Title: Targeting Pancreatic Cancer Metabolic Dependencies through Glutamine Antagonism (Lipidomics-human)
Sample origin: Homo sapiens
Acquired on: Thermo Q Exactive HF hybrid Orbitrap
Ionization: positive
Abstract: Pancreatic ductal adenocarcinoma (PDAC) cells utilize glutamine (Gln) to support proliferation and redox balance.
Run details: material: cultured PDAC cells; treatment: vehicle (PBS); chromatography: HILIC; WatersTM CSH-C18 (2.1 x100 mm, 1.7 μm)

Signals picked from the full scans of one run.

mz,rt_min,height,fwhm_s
135.1168,2.81,8.8e4,19
334.2222,2.81,8.5e4,11
214.0943,2.81,8.4e4,14
524.3711,2.81,7.5e4,19
162.0913,2.81,7.1e4,17
260.0775,2.81,7.0e4,13
203.1067,2.81,5.9e4,19
292.2017,2.83,1.2e5,15
272.1277,2.83,1.1e5,21
387.0399,2.83,1.0e5,13
291.1852,2.83,9.5e4,21
236.1281,2.83,7.1e4,14
158.0964,2.83,7.1e4,42
219.1744,2.83,6.3e4,15
163.0754,2.83,5.4e4,20
331.2052,2.86,1.7e5,11
207.1592,2.86,1.5e5,12
256.1695,2.86,1.2e5,18
300.0651,2.86,1.2e5,17
77.7265,2.86,1.1e5,29
508.3756,2.86,8.5e4,20
200.1646,2.86,6.7e4,23
128.0708,2.86,6.1e4,8
482.3236,2.86,5.9e4,20
332.0849,2.89,1.3e5,17
172.1697,2.89,1.3e5,14
225.1347,2.89,1.2e5,13
480.3078,2.89,1.2e5,20
216.1959,2.89,1.1e5,20
149.0594,2.89,1.0e5,15
257.0572,2.89,6.3e4,6
118.0865,2.89,6.3e4,20
194.0965,2.89,6.3e4,27
90.0180,2.89,6.1e4,18
251.1277,2.89,5.8e4,9
81.0706,2.89,5.5e4,16
780.5515,2.89,5.3e4,19
290.0748,2.89,5.0e4,7
216.1383,2.89,4.9e4,17
229.1991,2.92,1.3e5,12
83.0859,2.92,8.6e4,12
163.1117,2.92,8.5e4,11
239.0308,2.92,8.3e4,12
360.9776,2.92,8.2e4,26
164.0834,2.92,8.0e4,10
319.1801,2.92,7.7e4,17
469.3419,2.92,6.2e4,20
217.1072,2.92,6.1e4,22
495.3268,2.92,5.9e4,13
258.1160,2.92,5.8e4,11
161.0598,2.92,5.8e4,9
180.0314,2.92,5.8e4,6
161.0963,2.92,4.9e4,11
206.1177,2.92,4.7e4,13
270.1124,2.94,8.6e4,12
454.2923,2.94,6.4e4,18
226.1933,2.94,6.2e4,15
334.0832,2.94,6.0e4,11
131.0817,2.94,4.4e4,14
336.1195,2.96,9.6e4,16
438.2969,2.96,7.7e4,17
310.1040,2.96,5.9e4,8
198.0586,2.96,5.7e4,14
437.3484,2.96,4.2e4,5
83.0860,2.99,9.1e4,9
295.0569,2.99,6.8e4,14
199.1442,2.99,4.6e4,19
214.1261,2.99,4.3e4,9
259.9821,2.99,4.1e4,12
123.0808,2.99,3.7e4,24
72.0451,3.01,7.6e4,10
182.1179,3.01,6.6e4,22
207.1242,3.01,5.7e4,22
188.1646,3.01,5.2e4,14
207.9890,3.01,5.1e4,12
200.0855,3.01,4.8e4,12
360.0605,3.01,4.8e4,7
452.2762,3.01,3.4e4,9
172.1467,3.03,1.6e5,12
214.1571,3.03,1.6e5,13
220.1444,3.03,1.1e5,13
279.1339,3.03,9.5e4,13
183.1017,3.03,8.0e4,13
476.3058,3.03,7.4e4,12
320.0484,3.03,4.3e4,8
153.1023,3.03,4.0e4,8
468.3080,3.05,1.1e5,17
237.1234,3.05,1.0e5,17
234.1142,3.05,9.4e4,17
218.0812,3.05,9.2e4,10
253.0462,3.05,8.7e4,12
144.1021,3.05,8.3e4,12
158.0749,3.05,7.6e4,8
179.1181,3.05,4.3e4,20
241.1912,3.05,3.5e4,8
122.0968,3.05,3.4e4,27
235.1066,3.05,3.2e4,14
278.0382,3.05,3.0e4,6
240.0811,3.07,1.4e5,10
176.0708,3.07,1.3e5,10
361.9855,3.07,1.1e5,34
115.0869,3.07,1.1e5,13
217.1183,3.07,9.7e4,9
257.1065,3.07,9.4e4,10
432.2794,3.07,8.2e4,12
241.1546,3.07,7.4e4,36
197.1286,3.07,7.3e4,20
203.0851,3.07,6.8e4,10
228.1054,3.07,6.6e4,10
198.1855,3.07,5.6e4,12
212.1502,3.07,5.6e4,36
195.1133,3.07,5.1e4,20
230.1752,3.07,4.4e4,16
224.0917,3.07,4.3e4,8
323.2062,3.07,3.7e4,9
221.1339,3.07,3.6e4,10
151.0326,3.07,3.6e4,16
253.9794,3.09,1.2e5,43
237.0152,3.09,9.1e4,17
157.0973,3.09,7.8e4,16
354.4089,3.09,7.5e4,55
72.0453,3.09,6.9e4,20
190.0899,3.09,4.5e4,9
227.1392,3.09,3.9e4,14
217.1549,3.09,3.8e4,6
142.1229,3.09,3.5e4,30
193.1437,3.11,1.7e5,9
154.0977,3.11,1.5e5,10
388.2536,3.11,1.1e5,12
369.3515,3.11,9.2e4,37
117.0914,3.11,4.6e4,9
130.0501,3.11,4.5e4,9
485.9391,3.11,4.2e4,13
313.1757,3.11,3.7e4,18
205.1226,3.11,3.6e4,9
207.1131,3.11,3.5e4,12
209.1388,3.11,3.2e4,39
366.1395,3.11,2.9e4,18
182.0815,3.13,1.2e5,12
114.0554,3.13,1.1e5,12
211.1444,3.13,9.8e4,13
229.1186,3.13,8.5e4,7
211.1233,3.13,8.1e4,16
186.0949,3.13,6.3e4,9
197.0035,3.13,5.5e4,9
187.0538,3.13,4.9e4,5
238.0357,3.13,4.7e4,11
371.2543,3.13,4.6e4,11
366.1874,3.13,4.6e4,14
329.0049,3.13,3.7e4,13
138.0551,3.13,3.4e4,20
228.1168,3.13,3.4e4,7
276.1805,3.13,3.1e4,8
128.1073,3.16,1.5e5,9
327.2012,3.16,9.4e4,11
248.1281,3.16,9.2e4,8
164.0742,3.16,8.4e4,11
131.1181,3.16,7.5e4,12
73.0656,3.16,5.7e4,17
193.1339,3.16,5.5e4,33
256.7066,3.16,5.4e4,18
199.0539,3.16,4.6e4,14
165.0913,3.16,3.4e4,20
288.1441,3.16,3.3e4,11
383.7342,3.16,2.4e4,10
256.0967,3.18,1.6e5,13
184.1083,3.18,1.4e5,8
180.1021,3.18,1.2e5,18
203.1393,3.18,5.1e4,11
145.0432,3.18,4.8e4,9
169.1339,3.18,4.7e4,20
271.1767,3.18,3.4e4,8
229.0860,3.20,9.8e4,13
212.1646,3.20,8.5e4,11
121.4623,3.20,6.6e4,9
165.1389,3.20,6.5e4,14
202.0864,3.20,4.9e4,11
236.1495,3.20,3.5e4,10
298.2740,3.20,3.3e4,17
137.0810,3.20,2.8e4,5
240.1594,3.20,2.8e4,5
154.0865,3.20,2.6e4,34
167.0817,3.20,2.5e4,11
140.0707,3.20,2.4e4,5
212.1394,3.22,9.0e4,8
204.0869,3.22,6.6e4,25
160.0395,3.22,5.0e4,10
453.3428,3.22,4.9e4,11
111.1173,3.22,4.6e4,8
219.0766,3.22,4.4e4,10
219.1130,3.22,4.2e4,10
183.1132,3.22,4.0e4,10
205.1702,3.22,3.6e4,17
185.1287,3.22,2.8e4,17
274.0918,3.22,2.6e4,10
89.0797,3.22,2.4e4,29
162.0916,3.25,1.5e5,9
166.0977,3.25,1.2e5,35
208.0761,3.25,1.1e5,14
161.0745,3.25,9.6e4,9
230.1499,3.25,9.3e4,7
173.1287,3.25,8.8e4,10
225.9993,3.25,7.6e4,4
276.1228,3.25,7.6e4,7
387.7190,3.25,7.4e4,10
265.1650,3.25,7.3e4,7
208.0972,3.25,7.1e4,10
167.1070,3.25,7.0e4,16
212.0395,3.25,6.6e4,31
128.0709,3.25,6.4e4,9
272.1602,3.25,5.7e4,7
143.0817,3.25,5.3e4,9
177.1123,3.25,5.1e4,18
184.0607,3.25,5.1e4,6
181.0650,3.25,4.9e4,14
218.1751,3.25,4.6e4,12
195.0879,3.25,4.3e4,13
156.1022,3.25,3.9e4,21
185.0924,3.25,3.8e4,7
218.0961,3.25,3.7e4,7
255.0259,3.25,3.6e4,7
213.1236,3.25,3.5e4,13
257.1493,3.25,3.4e4,13
244.1543,3.25,3.3e4,15
98.0606,3.25,3.3e4,18
198.1127,3.25,3.1e4,20
181.0974,3.25,2.9e4,13
186.0764,3.25,2.8e4,18
345.1824,3.25,2.8e4,9
265.1294,3.25,2.7e4,7
97.0654,3.25,2.5e4,12
121.0287,3.25,2.0e4,14
229.1549,3.27,1.7e5,9
166.0866,3.27,1.4e5,10
180.0813,3.27,1.3e5,6
170.0815,3.27,1.1e5,7
196.0971,3.27,9.8e4,10
89.0604,3.27,9.4e4,19
340.2590,3.27,8.6e4,7
161.1287,3.27,8.3e4,7
212.0204,3.27,7.8e4,11
198.1492,3.27,7.5e4,6
402.2117,3.27,6.4e4,7
133.0861,3.27,6.2e4,15
261.1309,3.27,4.7e4,6
87.1005,3.27,4.3e4,132
136.0759,3.27,3.9e4,31
261.1212,3.27,3.9e4,11
216.1597,3.27,3.8e4,14
330.9868,3.27,3.8e4,7
326.9797,3.27,3.7e4,10
184.1335,3.27,3.7e4,23
126.0553,3.27,3.5e4,16
126.0917,3.27,3.3e4,19
231.1706,3.27,3.3e4,6
201.1126,3.27,3.2e4,6
151.0868,3.27,3.1e4,21
259.0328,3.27,2.8e4,6
202.1551,3.27,2.7e4,14
133.0797,3.27,2.7e4,9
174.1129,3.27,2.7e4,22
139.0869,3.27,2.5e4,14
301.9957,3.27,2.4e4,21
141.0912,3.27,2.4e4,13
290.0085,3.27,2.4e4,7
180.1134,3.27,2.1e4,19
109.0652,3.27,2.1e4,7
212.0409,3.29,5.4e4,34
284.1965,3.29,4.9e4,58
307.1149,3.29,4.2e4,14
77.7615,3.29,4.0e4,16
216.1344,3.29,3.2e4,15
119.0641,3.29,2.9e4,12
163.1232,3.29,2.7e4,13
75.1006,3.29,2.6e4,45
194.0847,3.32,1.2e5,97
77.7391,3.32,3.8e4,13
222.0043,3.32,3.4e4,15
192.2077,3.32,2.6e4,15
228.1233,3.32,2.0e4,17
150.0552,3.34,6.2e4,14
186.1128,3.34,4.9e4,23
174.0916,3.34,3.4e4,14
218.1576,3.34,2.8e4,17
302.9878,3.34,2.6e4,14
121.4853,3.34,2.5e4,19
485.9456,3.34,2.4e4,15
188.1283,3.34,1.9e4,62
215.9786,3.37,5.9e4,14
330.1907,3.37,2.6e4,15
77.7732,3.37,2.5e4,35
143.0397,3.40,1.8e4,10
212.1512,3.42,6.6e4,18
171.0767,3.42,3.4e4,19
77.7398,3.42,2.4e4,19
225.0153,3.44,3.0e4,15
176.0743,3.44,2.4e4,6
221.6716,3.44,1.8e4,36
143.1488,3.46,2.4e4,14
194.0607,3.48,9.2e4,28
136.0218,3.48,7.3e4,24
190.0535,3.50,1.4e5,27
199.0756,3.50,8.1e4,56
267.1450,3.50,7.4e4,27
221.1699,3.50,6.6e4,48
204.2267,3.50,4.2e4,34
328.1517,3.50,3.2e4,25
216.0738,3.50,1.9e4,16
196.0760,3.50,1.9e4,16
162.0586,3.52,7.8e4,31
166.0657,3.52,3.7e4,33
103.0871,3.55,8.7e4,18
155.0817,3.55,2.4e4,20
129.0661,3.57,7.0e4,30
212.1498,3.59,5.3e4,24
226.0837,3.59,3.5e4,15
326.3778,3.61,4.6e4,52
121.4648,3.61,3.5e4,11
218.0813,3.61,3.3e4,32
77.7628,3.61,3.0e4,12
146.1654,3.61,2.5e4,43
77.7742,3.61,2.1e4,11
77.7286,3.61,1.9e4,13
222.0527,3.64,1.4e5,13
270.3153,3.64,1.0e5,40
111.0921,3.64,8.3e4,196
189.1236,3.64,3.6e4,21
160.0759,3.64,3.3e4,16
121.5096,3.64,3.3e4,12
237.0949,3.64,2.3e4,29
184.1698,3.64,2.2e4,27
208.1183,3.66,3.5e4,21
169.0975,3.66,1.8e4,36
331.9562,3.68,3.2e4,54
121.5078,3.68,3.0e4,40
170.0926,3.68,1.9e4,17
270.9417,3.70,3.5e4,15
153.0660,3.72,3.4e4,23
146.0813,3.77,4.1e4,16
110.0605,3.79,8.0e4,27
121.4856,3.79,1.8e4,7
178.0293,3.88,2.9e4,34
179.0817,3.88,1.8e4,41
120.0560,3.90,6.4e4,15
144.1022,3.90,3.5e4,48
147.0555,3.90,3.1e4,29
332.9459,3.90,2.3e4,53
175.1080,3.97,1.4e5,22
355.0629,3.97,6.0e4,24
144.9506,3.97,3.5e4,22
168.1233,3.97,2.4e4,51
121.4614,3.99,2.7e4,10
138.0552,3.99,2.5e4,18
77.7391,4.02,2.6e4,40
332.9466,4.02,2.0e4,32
105.0487,4.02,1.9e4,12
194.0814,4.04,1.5e5,38
133.0974,4.04,1.3e5,19
192.0691,4.04,5.9e4,43
330.9482,4.04,4.2e4,56
145.0143,4.04,3.4e4,12
272.1854,4.04,2.5e4,26
296.0436,4.04,2.2e4,21
150.0587,4.04,1.9e4,49
298.0967,4.06,9.5e4,28
144.0658,4.06,7.5e4,66
233.9149,4.06,7.2e4,70
180.1022,4.06,6.8e4,21
221.0170,4.06,3.6e4,24
121.4632,4.06,2.8e4,20
188.0933,4.06,2.4e4,20
77.7736,4.06,1.9e4,40
96.0450,4.09,8.2e4,15
116.0710,4.09,6.2e4,36
174.0223,4.09,4.5e4,33
134.0814,4.09,4.2e4,21
212.0336,4.09,1.9e4,25
340.3934,4.11,1.0e5,76
207.1423,4.11,2.0e4,30
181.1086,4.13,4.2e4,26
142.0978,4.18,6.4e4,29
70.0660,4.18,3.7e4,22
176.0708,4.21,8.5e4,44
131.1085,4.21,5.4e4,17
143.1545,4.21,4.1e4,48
88.0912,4.21,3.9e4,15
121.5078,4.21,3.5e4,28
152.0708,4.21,2.7e4,25
89.0867,4.23,3.6e4,15
121.4867,4.23,2.1e4,37
77.7287,4.23,2.0e4,21
114.0554,4.25,8.2e4,19
312.3620,4.25,5.4e4,63
91.0297,4.28,8.3e4,411
99.0922,4.28,7.2e4,189
101.1079,4.28,3.0e4,26
341.3966,4.28,2.4e4,79
121.4417,4.28,1.9e4,22
74.0721,4.30,1.6e5,51
85.0768,4.30,8.0e4,196
